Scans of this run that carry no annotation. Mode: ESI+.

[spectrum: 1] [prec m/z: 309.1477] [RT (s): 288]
# mass intensity
135.0764 9
147.0831 10
160.0766 10
162.0676 23
163.0750 8
175.0782 12
176.0774 9
177.0848 14
185.0992 9
193.0679 9
227.1223 9
229.0762 11
235.0817 23
267.0568 9
267.1006 9
275.1918 13
291.1519 9
291.1903 15
293.2147 10
307.1575 19
307.2045 11
309.1499 100

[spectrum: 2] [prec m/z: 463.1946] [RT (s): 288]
# mass intensity
123.0262 56
175.0692 62
177.1036 55
182.1017 56
183.1022 83
199.1299 61
233.0747 100
233.0933 77
234.1556 56
235.0963 61
256.1636 59
265.1003 60
269.0387 55
279.0902 55
291.1299 60
293.0785 84
347.1092 95
403.1609 57
418.0460 61
426.2808 71
461.2195 98
461.3152 85

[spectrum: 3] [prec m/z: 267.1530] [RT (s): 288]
# mass intensity
104.9233 3
136.0710 5
189.1674 6
200.0220 4
208.1093 3
231.1019 3
239.0772 5
239.1055 5
247.0751 5
249.1926 5
251.1951 14
265.1251 7
267.1566 100

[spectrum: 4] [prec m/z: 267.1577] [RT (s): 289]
# mass intensity
95.0850 4
99.0424 6
155.0484 7
155.1070 8
161.1254 5
173.0537 6
192.1507 4
195.0506 5
199.1521 7
209.1580 7
227.0630 5
241.1229 4
245.0509 5
247.2471 3
248.2324 5
249.1466 5
251.1961 11
261.1031 4
263.1229 5
265.1473 7
265.2484 5
267.1552 100

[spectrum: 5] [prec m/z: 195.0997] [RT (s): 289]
# mass intensity
177.0868 12
178.9993 5
191.9037 8
195.1004 100

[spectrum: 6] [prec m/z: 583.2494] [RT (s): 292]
# mass intensity
123.1207 9
167.0550 9
177.0888 9
183.1007 8
186.0708 9
217.0610 7
261.1014 9
267.1191 20
267.1584 33
269.1416 10
315.2021 8
335.2221 17
337.0980 100
338.1087 44
339.1165 7
341.1439 9
354.2160 9
397.1802 9
481.1878 8
545.2633 8
580.2460 8
581.2980 15

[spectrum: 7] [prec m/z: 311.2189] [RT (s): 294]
# mass intensity
97.0333 45
119.0906 49
120.0868 42
125.0945 37
155.1078 45
167.1313 43
173.1368 38
179.1119 70
183.0725 53
185.0944 38
189.1067 37
191.1349 41
255.1012 54
274.1714 58
274.2268 43
275.1978 100
277.1910 37
293.2283 63
294.2176 80
295.2092 54
295.2504 45
309.2042 77

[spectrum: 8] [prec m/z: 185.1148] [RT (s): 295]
# mass intensity
101.0982 10
105.0408 4
123.8698 2
157.1235 11
178.9587 6
180.0172 8
181.9400 8
181.9895 2
185.1139 100

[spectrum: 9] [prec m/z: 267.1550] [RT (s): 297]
# mass intensity
97.0951 5
119.0842 5
142.8147 5
148.1142 5
160.9903 4
163.0743 4
191.1719 5
205.1818 4
214.9964 4
215.1390 3
217.0214 3
245.0381 4
249.1002 4
249.1433 13
251.1526 4
251.2038 5
267.1565 100

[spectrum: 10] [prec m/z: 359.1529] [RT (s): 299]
# mass intensity
99.0492 15
105.0226 15
143.1384 16
155.1161 26
163.0468 15
163.0785 100
179.0693 23
197.0754 15
223.1502 13
243.0962 18
244.0695 15
250.1317 13
278.1381 20
301.1461 14
302.0278 15
325.1955 14
339.1525 15
342.2033 13
343.1986 16
344.1685 13
357.1972 14
357.2646 20

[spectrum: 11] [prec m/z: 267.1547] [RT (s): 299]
# mass intensity
109.1001 100
189.1004 39
191.0954 41
191.1807 65
206.9699 66
209.9223 46
233.1432 35
248.1903 54
249.1935 51
250.1592 39
251.0666 51
251.1791 64
258.9944 56
264.9006 36
265.2195 81

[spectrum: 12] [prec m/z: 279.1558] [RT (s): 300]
# mass intensity
104.9869 5
105.0394 8
109.1042 6
123.1205 7
163.0454 8
164.1019 6
165.1361 7
178.0826 6
179.0909 6
181.1617 10
200.2374 6
210.1317 7
217.1938 6
231.0853 6
232.1662 7
233.2283 8
256.0858 6
261.1849 9
263.1601 6
263.2406 6
277.2255 6
279.1548 100

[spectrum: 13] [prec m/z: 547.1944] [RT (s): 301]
# mass intensity
140.0146 3
175.1175 4
233.0789 10
234.0826 4
261.1044 6
307.0951 7
335.2100 9
337.1015 100
338.1111 21
339.1053 6
545.2592 5
545.3489 6

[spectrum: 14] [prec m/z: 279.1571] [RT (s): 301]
# mass intensity
93.0734 18
123.0059 16
141.1190 16
152.1059 13
155.1013 15
159.1158 14
163.1476 18
165.1653 17
191.1569 18
217.1566 18
232.1668 16
237.0945 16
243.1299 17
243.2097 18
255.1805 15
261.1730 14
261.2247 17
262.1692 14
263.1596 16
277.1688 20
277.2105 31
279.1557 100

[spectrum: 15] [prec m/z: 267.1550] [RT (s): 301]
# mass intensity
99.0814 4
109.0945 10
137.1366 8
143.1045 13
144.0271 13
169.0898 13
189.1289 10
209.0611 9
210.0764 10
221.1100 7
223.1833 17
229.0574 3
239.1630 11
245.0490 8
247.0658 9
249.0906 9
249.1477 9
250.1147 10
258.0092 7
265.1385 10
265.1727 14
267.1519 100

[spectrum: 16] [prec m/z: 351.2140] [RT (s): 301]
# mass intensity
89.0556 15
125.1354 18
133.0882 12
149.0522 19
161.0894 17
164.1568 11
173.0954 10
176.0920 10
205.1277 17
251.1420 14
262.1023 10
289.2107 13
291.1984 19
298.2504 9
305.1727 11
333.2099 16
333.2673 14
335.2226 16
345.0945 16
348.2715 11
349.1992 31
351.2124 100

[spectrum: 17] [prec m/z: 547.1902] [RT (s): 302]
# mass intensity
171.1036 4
227.1207 3
233.0761 10
306.1423 3
337.1060 100
337.1896 4
338.1010 26
339.1069 4
367.2653 3
371.2324 6
387.2387 5
511.3221 6
545.1478 3
545.2419 3
545.3504 8

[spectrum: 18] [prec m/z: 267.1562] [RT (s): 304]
# mass intensity
95.0871 8
109.0994 9
111.0856 11
169.1131 9
191.1186 2
206.1499 10
207.0972 8
231.1022 5
233.1849 7
249.1392 14
249.1808 9
251.1608 8
251.2080 6
263.0451 7
264.0304 7
265.2353 6
267.1548 100

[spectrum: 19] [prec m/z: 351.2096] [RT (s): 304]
# mass intensity
97.0685 8
119.0827 7
135.1165 8
149.0589 6
156.1064 5
163.0575 9
193.1901 5
197.0936 5
207.1017 8
211.0520 7
229.0705 8
233.0631 6
245.1468 6
253.1954 6
266.1681 6
279.2110 5
311.1266 5
317.2072 5
329.1422 6
333.2229 5
349.1952 30
351.2055 100

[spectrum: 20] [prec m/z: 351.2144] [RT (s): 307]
# mass intensity
101.0550 40
105.1209 23
109.0865 27
119.0899 21
123.1047 27
149.0465 25
183.1018 27
195.0922 22
215.0685 20
225.1023 24
263.0742 27
275.1247 37
279.1540 19
291.1940 20
307.2228 24
331.1979 17
333.3055 17
335.1668 23
349.0869 26
349.2005 100
349.2444 19
349.2867 18

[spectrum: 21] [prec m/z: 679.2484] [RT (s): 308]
# mass intensity
335.1877 3
335.2267 6
337.0095 4
337.1049 44
338.1131 16
365.1356 100
366.1400 27
367.1379 3
407.1110 4
677.4182 3

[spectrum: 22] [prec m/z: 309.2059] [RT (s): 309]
# mass intensity
93.0680 18
95.0870 26
99.0792 21
109.0215 18
151.0487 19
165.0917 30
165.1262 15
192.1442 15
203.1715 14
227.0144 14
242.9717 14
245.0775 15
252.9831 17
263.0679 20
263.2112 31
290.8964 14
291.1930 100
292.2032 15
293.2114 28
305.0947 15
307.0896 15
307.1524 23

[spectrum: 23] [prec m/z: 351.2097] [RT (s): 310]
# mass intensity
123.0837 21
135.0389 15
158.0913 13
183.0545 12
225.1358 17
233.0700 12
233.1360 12
237.0881 14
271.2177 18
280.0856 12
296.2502 17
306.2293 23
309.1441 24
316.0543 18
328.1475 16
331.2404 15
332.1739 12
333.2371 13
349.1578 38
349.1935 72
349.2697 12
351.2071 100

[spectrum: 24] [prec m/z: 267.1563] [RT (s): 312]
# mass intensity
79.0444 12
114.0583 10
135.1136 5
162.1057 12
163.0787 8
163.1130 9
173.1225 3
179.0380 9
192.1802 7
217.0698 8
221.0335 7
230.0846 6
245.0320 8
249.1443 11
249.1905 15
250.1502 9
251.1422 6
251.2065 24
263.0579 12
267.1544 100

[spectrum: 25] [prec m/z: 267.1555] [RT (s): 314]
# mass intensity
107.0758 6
121.0991 5
127.1123 7
136.0640 7
139.1080 7
151.1012 6
153.1279 4
165.0960 8
175.1397 4
205.1861 4
246.0348 4
249.1439 9
249.1789 3
263.0937 6
267.1523 100

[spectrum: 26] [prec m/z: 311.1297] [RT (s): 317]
# mass intensity
93.0710 9
109.0608 10
111.0490 12
127.1080 17
140.1059 15
150.1387 12
179.1055 7
183.1491 7
189.1187 12
195.1367 13
205.1334 11
231.2041 7
237.1470 8
249.2209 12
263.1899 7
277.2174 28
283.1768 7
293.1820 7
293.2148 13
295.2267 100
309.2404 13
311.1312 69

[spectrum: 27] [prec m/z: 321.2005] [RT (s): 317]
# mass intensity
140.1079 41
153.0662 26
169.0966 45
176.0762 46
177.1579 32
192.1097 26
195.0990 27
206.0847 35
209.0828 31
240.2122 35
241.2573 26
249.1418 46
259.1610 49
261.1112 39
279.1321 28
283.2851 34
300.0966 32
301.3028 42
319.2053 59
319.2144 68
319.2605 51
319.3043 100

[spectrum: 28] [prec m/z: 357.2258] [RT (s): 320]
# mass intensity
95.0882 73
99.0784 34
105.0210 34
110.1001 31
129.0618 31
163.0258 25
163.0835 61
167.1086 41
179.0454 30
179.0728 51
245.2328 41
248.2130 36
251.1772 26
257.1124 22
264.1658 34
271.0878 25
275.1288 23
313.1675 28
337.2353 22
339.1888 39
355.2056 34
355.2897 100

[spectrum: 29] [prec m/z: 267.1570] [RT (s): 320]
# mass intensity
81.0681 7
107.0911 8
119.0876 7
165.1236 4
179.0365 5
193.0048 4
223.0879 7
231.1870 3
246.0434 5
249.1330 7
249.1694 6
250.1666 5
251.1644 5
252.1597 9
262.7321 12
265.1388 7
265.1803 12
267.1534 100

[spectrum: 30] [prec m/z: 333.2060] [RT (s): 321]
# mass intensity
95.0737 9
101.0959 8
104.9958 13
105.0340 15
109.1009 11
122.0974 10
149.0587 100
150.0534 8
157.0741 10
230.7459 13
257.1039 14
268.2514 9
270.1150 8
273.1691 9
295.2216 7
299.2239 9
316.1903 8
317.2058 8
319.1034 10
325.0682 9
331.1725 26
331.2230 17

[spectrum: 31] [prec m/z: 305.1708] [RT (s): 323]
# mass intensity
89.0240 82
189.1284 35
200.9873 56
265.1689 55
267.0598 57
287.0710 46
287.1773 100
289.0567 44
289.2107 63
303.1082 55
303.1551 35
303.1854 57
303.2228 77

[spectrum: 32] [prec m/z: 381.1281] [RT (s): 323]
# mass intensity
95.0866 42
137.1239 44
139.0170 53
140.8956 42
163.1121 51
167.1407 64
191.1365 58
193.1178 62
195.0916 47
221.0752 47
231.2076 46
257.0714 67
279.0486 50
329.1950 41
353.2170 63
356.1090 42
365.1981 43
379.1002 56
379.1284 100
379.1725 43
379.2332 74
379.2940 42

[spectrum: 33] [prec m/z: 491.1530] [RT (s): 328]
# mass intensity
105.0326 31
149.0581 39
160.9869 8
178.9971 8
197.0082 15
249.0442 6
267.0518 6
285.0688 8
317.1687 4
334.0936 100
335.1043 6
335.1626 6
336.0892 6
345.0517 5
346.0664 6
371.0825 20
373.2100 5
389.0869 7
475.0231 5
475.1092 27
476.1035 12
489.2831 6

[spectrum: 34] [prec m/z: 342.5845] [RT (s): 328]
# mass intensity
77.0385 6
105.0351 41
106.0417 7
149.0612 30
150.0642 5
161.0638 4
163.0744 100
164.0816 21
197.1499 5
212.9796 8
221.0675 4
239.0022 10
257.0081 4
280.9924 4
282.9913 5
283.0139 7
284.0270 7
286.0449 4
305.2454 4
335.2167 5
340.2198 4
340.2567 20

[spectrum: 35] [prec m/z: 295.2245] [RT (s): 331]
# mass intensity
88.0462 27
93.0701 26
95.0844 27
107.0881 33
123.1151 24
127.0834 29
135.0979 30
150.1001 25
157.0931 22
167.1486 22
169.1299 25
170.1547 27
216.1313 22
223.1604 23
239.1265 27
247.1205 22
251.2399 32
261.1761 25
261.2010 22
279.2237 41
293.2092 57
295.2226 100

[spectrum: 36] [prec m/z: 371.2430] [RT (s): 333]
# mass intensity
97.0609 7
97.0976 7
125.0802 9
127.1154 11
135.0790 6
161.0498 7
163.0712 8
189.0954 13
189.1185 20
193.0857 8
210.1430 7
210.8875 6
227.0963 6
245.0616 10
296.2372 6
299.2701 7
309.1757 7
327.0737 7
335.1521 7
369.1602 13
369.2216 10
371.2436 100

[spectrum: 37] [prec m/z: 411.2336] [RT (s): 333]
# mass intensity
97.0676 7
110.0539 5
135.1165 5
149.0568 6
173.1374 5
205.0890 6
205.1146 5
209.1164 6
213.0567 5
228.1180 6
255.0858 5
259.0604 5
267.1114 5
272.2133 5
284.0742 6
289.1979 6
318.9911 5
349.2556 6
389.1658 6
392.2752 5
409.1004 5
411.2284 100

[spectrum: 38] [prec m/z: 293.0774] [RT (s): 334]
# mass intensity
95.0829 16
109.1005 11
149.0656 10
163.1482 14
177.1212 10
179.1447 19
197.1226 10
197.9468 10
233.1499 12
249.2244 13
252.1210 11
273.1097 9
273.1466 12
273.1898 9
275.2093 8
277.1680 11
277.2191 8
291.1210 20
291.1515 11
291.1935 33
291.2340 12
293.0784 100

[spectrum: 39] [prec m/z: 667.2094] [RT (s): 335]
# mass intensity
233.0751 8
337.1034 100
337.2315 11
338.1047 21
338.2364 3
339.1187 4
339.2502 22
340.2509 3
353.0993 17
373.2243 3
664.3374 3
665.3365 3

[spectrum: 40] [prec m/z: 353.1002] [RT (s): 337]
# mass intensity
85.0186 13
95.0200 12
105.0644 12
111.0371 12
125.0910 14
197.0851 16
220.1417 12
233.0756 100
234.0585 29
241.0676 12
295.1219 12
297.1255 12
313.1274 32
313.1780 24
331.0576 15
331.1955 35
333.1992 13
335.2113 14
351.0872 16
351.1291 25
351.1718 25
351.2125 25

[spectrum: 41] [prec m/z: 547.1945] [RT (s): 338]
# mass intensity
209.1150 4
233.0756 28
337.1041 100
337.2354 4
338.1076 26
339.0999 4
545.3250 13
545.3695 5

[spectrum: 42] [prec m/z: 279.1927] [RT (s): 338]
# mass intensity
91.0556 87
95.0862 87
105.0376 71
123.1183 85
133.0723 66
133.0864 100
137.1301 77
142.1280 73
143.1327 81
165.0653 73
167.0345 74
177.1321 55
181.0231 66
211.1654 58
219.2137 76
233.1297 74
237.0346 55
237.2175 58
245.1181 68
245.2001 82
252.1374 79
277.1711 79

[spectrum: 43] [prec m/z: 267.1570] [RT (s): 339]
# mass intensity
95.0831 12
107.0427 14
109.1024 19
127.1104 3
139.1007 18
165.0861 13
191.1411 8
231.1546 13
238.1974 10
248.1354 7
249.1385 22
250.0953 7
251.1982 18
265.1335 17
267.1557 100

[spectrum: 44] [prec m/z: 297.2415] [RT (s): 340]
# mass intensity
95.0841 41
107.0879 30
109.1036 20
135.0906 29
141.1288 20
143.0277 28
163.1272 20
167.1470 29
191.1792 23
209.1560 30
233.2310 26
243.2072 29
258.2542 27
261.2241 47
279.1766 48
279.2270 100
280.2308 26
281.2050 43
281.2352 21
295.1942 25
295.2285 35
297.2385 56

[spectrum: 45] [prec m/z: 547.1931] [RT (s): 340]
# mass intensity
197.1214 3
233.0739 19
234.0696 3
235.0873 4
337.1046 100
337.1913 4
337.2253 4
338.1049 19
339.0847 3
339.1090 3
545.2786 4
545.3475 6

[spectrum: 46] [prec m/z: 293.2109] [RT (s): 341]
# mass intensity
109.0774 7
127.0729 8
145.1011 7
149.1279 6
165.1224 9
205.1215 6
205.1592 9
209.1277 7
220.1714 7
229.1870 8
236.0638 8
241.1978 6
247.1920 7
252.9843 7
253.1426 7
257.1834 11
257.2253 8
267.0529 8
277.2141 12
291.1600 6
291.1903 23
293.2066 100

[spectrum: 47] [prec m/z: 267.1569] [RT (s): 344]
# mass intensity
155.1094 39
191.0991 33
207.2085 13
213.1699 37
214.9712 31
215.0159 20
215.1604 17
223.2042 43
224.1002 25
227.0528 39
241.1163 32
249.1231 20
249.2182 39
251.1677 31
251.2021 100
265.1734 27

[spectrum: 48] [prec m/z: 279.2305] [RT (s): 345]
# mass intensity
95.0823 28
109.0961 23
115.0684 13
121.0948 14
163.1011 18
166.1263 13
177.1370 16
181.1183 14
191.0880 14
195.1316 14
207.1074 23
219.1866 16
219.2055 15
243.2190 17
247.0891 24
261.2226 12
263.2103 24
271.1492 13
277.0679 15
277.1112 17
277.1851 16
279.2269 100

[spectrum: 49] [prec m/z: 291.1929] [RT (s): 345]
# mass intensity
80.0585 13
94.0729 15
113.0958 12
143.0697 16
151.1096 14
151.1474 16
163.1376 11
181.1524 5
215.0047 13
232.1798 13
233.1016 17
247.1679 9
255.2421 13
256.2377 15
259.0439 10
285.0689 17
289.1425 23
289.1839 13
291.1912 100

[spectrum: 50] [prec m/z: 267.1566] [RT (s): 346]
# mass intensity
87.0145 5
98.9820 5
105.0369 3
127.1025 3
141.0422 3
141.1357 4
151.1099 5
153.0245 6
155.1464 4
179.1298 6
202.0491 2
205.1946 4
215.0207 3
223.1992 4
234.1509 7
248.2294 3
249.1461 7
249.2238 8
250.1940 2
251.1740 9
267.1550 100

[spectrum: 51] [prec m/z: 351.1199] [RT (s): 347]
# mass intensity
123.0090 100
123.0320 76
179.0720 45
207.1024 52
214.9261 50
233.0726 75
233.1344 22
251.0789 43
259.2147 65
259.8584 42
279.1476 34
283.0457 73
289.1063 50
309.1549 42
309.1769 47
329.1444 36
329.1878 50
329.2125 41
334.2262 32
347.1983 52
349.1425 57
349.2106 94

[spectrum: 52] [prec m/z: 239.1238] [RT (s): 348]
# mass intensity
83.0489 4
95.0857 16
105.0275 23
106.0393 11
117.0841 25
130.9953 7
163.0485 25
163.0768 100
163.1504 6
164.0775 37
209.1211 13
219.2122 19
221.1363 14

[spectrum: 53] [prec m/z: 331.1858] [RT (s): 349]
# mass intensity
98.1087 6
105.0737 6
144.0631 8
149.0291 16
149.0598 100
150.0618 6
163.0825 7
197.1270 6
217.1568 6
231.0293 9
234.0920 7
257.1022 10
265.2190 7
269.1913 7
271.2272 8
277.2081 7
288.0676 6
290.1641 6
295.1855 11
307.1407 8
313.2338 8
316.1219 6

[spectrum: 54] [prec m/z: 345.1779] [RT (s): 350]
# mass intensity
105.0360 29
115.0297 4
138.9974 4
162.8555 3
163.0013 5
163.0490 7
163.0745 49
163.1183 3
164.0733 14
185.1537 6
189.1149 5
263.2100 5
289.0606 6
289.1120 3
289.1404 3
309.1617 4
311.1975 4
313.1616 4
322.2409 3
329.2195 4
343.2289 5
345.1758 100

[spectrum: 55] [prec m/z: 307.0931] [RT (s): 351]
# mass intensity
85.0423 3
99.0841 3
105.0324 2
113.1317 3
149.0601 5
163.0728 10
164.0796 3
165.0869 2
189.1127 2
192.1255 3
193.1208 2
194.0996 4
207.0548 3
212.9615 3
224.7388 1
231.1237 2
235.1281 3
245.0319 2
289.1820 2
305.1812 4
305.2468 3
307.0893 100

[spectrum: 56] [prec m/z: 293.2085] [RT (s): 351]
# mass intensity
121.0989 11
148.1198 6
162.1072 8
201.1736 7
207.1196 5
212.0498 6
212.0784 5
247.1443 8
247.2054 9
259.1856 10
265.2013 4
275.2003 7
276.2091 5
277.1864 8
277.2216 12
283.0947 5
287.0096 6
291.1884 12
293.2072 100

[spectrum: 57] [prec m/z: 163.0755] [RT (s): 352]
# mass intensity
105.0140 35
105.0356 100
106.0320 7

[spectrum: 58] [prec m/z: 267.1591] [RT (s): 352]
# mass intensity
125.0958 10
133.0656 3
133.1041 7
137.0998 9
165.1630 11
181.0769 12
183.1181 7
198.0305 10
200.9833 4
203.1451 13
223.1998 11
224.9695 6
226.0433 9
238.2242 6
247.0858 7
248.1813 7
248.2184 4
250.1886 12
251.1274 10
251.1595 8
267.1564 100

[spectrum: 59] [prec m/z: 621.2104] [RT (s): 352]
# mass intensity
192.0531 9
223.1329 9
233.0833 11
247.8910 9
267.1234 10
274.9273 9
289.2236 9
291.1491 11
295.2157 19
307.1964 19
307.2203 26
308.1688 16
337.1011 100
338.1112 36
351.2044 10
363.1683 9
365.1222 10
377.0814 9
386.2646 9
393.9597 8
442.2795 8
618.3766 13

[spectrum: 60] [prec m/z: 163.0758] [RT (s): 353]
# mass intensity
105.0357 35
163.0759 100

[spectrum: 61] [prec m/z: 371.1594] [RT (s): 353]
# mass intensity
91.0538 16
92.0553 20
99.0767 18
145.1040 14
163.0594 16
191.1443 16
229.7374 16
270.2118 14
277.1862 14
279.1026 20
282.2805 20
285.0863 13
328.2086 22
329.2100 14
336.2738 16
339.2462 14
346.2108 39
347.2132 36
355.2676 14
369.2935 20
369.3355 16
371.1543 100

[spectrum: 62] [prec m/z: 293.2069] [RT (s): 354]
# mass intensity
128.0229 2
166.0972 3
169.1618 3
183.1405 4
184.0338 3
185.1485 4
189.0973 3
218.1572 3
230.1939 3
249.2146 5
251.1598 2
259.2063 2
265.1549 2
271.0399 3
275.1233 2
275.2101 3
276.2073 3
277.1280 2
277.1558 2
277.2047 5
291.1859 4
293.2059 100

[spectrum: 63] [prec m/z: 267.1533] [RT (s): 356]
# mass intensity
97.0873 8
126.1420 6
162.1399 6
171.1156 5
172.1389 5
175.1031 5
179.1493 9
206.0834 5
207.1967 7
233.1552 9
246.1156 9
247.2410 7
248.2341 6
249.1468 7
249.2137 7
251.2048 8
263.0806 9
265.1653 12
267.1552 100

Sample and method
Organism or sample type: Homo sapiens
Instrument: maXis
Preparation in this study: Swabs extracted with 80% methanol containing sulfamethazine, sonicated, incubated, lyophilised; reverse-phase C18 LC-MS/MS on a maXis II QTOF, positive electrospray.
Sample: method: reverse phase C18, positive ESI, maXis II; treatment: decomposition of donor body outdoors; material: skin swab; clinical group: deceased; extract: 80% methanol
Title: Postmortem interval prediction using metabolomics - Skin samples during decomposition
